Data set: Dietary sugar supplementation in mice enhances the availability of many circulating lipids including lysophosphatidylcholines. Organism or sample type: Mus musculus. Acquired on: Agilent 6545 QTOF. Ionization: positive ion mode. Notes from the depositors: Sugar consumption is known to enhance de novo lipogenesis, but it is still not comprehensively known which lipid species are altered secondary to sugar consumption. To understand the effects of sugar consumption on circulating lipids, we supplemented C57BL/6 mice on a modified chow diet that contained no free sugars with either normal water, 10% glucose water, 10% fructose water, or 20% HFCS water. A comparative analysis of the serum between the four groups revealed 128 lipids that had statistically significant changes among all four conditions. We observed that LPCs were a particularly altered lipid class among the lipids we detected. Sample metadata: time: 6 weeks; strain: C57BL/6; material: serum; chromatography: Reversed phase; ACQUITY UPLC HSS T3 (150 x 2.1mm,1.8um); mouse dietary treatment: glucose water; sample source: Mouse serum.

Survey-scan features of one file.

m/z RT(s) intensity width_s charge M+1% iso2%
502.4 219 4.1e2 23 - - -
547.3 219 3.4e2 5 - - -
286.3 220 1.2e3 9 - - -
315.3 220 1.0e3 8 - - -
185.1 220 4.6e2 5 - - -
440.9 220 3.1e2 5 - - -
268.3 220 1.6e3 11 1 21 -
620.4 220 4.5e2 7 - - -
550.3 220 3.5e2 5 - - -
1496.6 220 3.1e2 7 - - -
406.3 220 2.9e2 4 - - -
573.4 221 8.6e2 3 - - -
588.8 222 2.5e2 4 - - -
442.4 222 5.3e2 11 - - -
501.4 223 1.3e3 16 - - -
523.4 223 5.9e2 7 - - -
848.5 223 2.6e2 4 - - -
542.3 224 4.9e2 8 - - -
284.3 224 3.8e2 9 - - -
1320.7 224 3.6e2 19 - - -
578.4 224 4.0e2 13 - - -
516.4 225 5.5e2 11 - - -
576.4 225 5.1e2 8 - - -
764.3 226 6.0e2 11 - - -
448.3 226 4.5e2 10 - - -
332.3 227 1.1e3 10 - - -
804.5 227 3.7e2 32 - - -
716.4 227 2.7e2 3 - - -
634.4 228 2.7e2 3 - - -
814.1 228 8.1e2 8 - - -
792.1 228 7.2e2 10 1 51 -
530.4 228 4.1e2 8 - - -
440.9 228 3.4e2 2 - - -
615.2 229 6.1e2 13 - - -
777.3 229 4.4e2 12 - - -
614.2 230 1.4e3 11 - - -
511.4 230 4.5e2 4 - - -
815.1 230 4.2e2 8 - - -
676.2 230 3.6e2 3 - - -
619.2 230 3.3e2 9 - - -
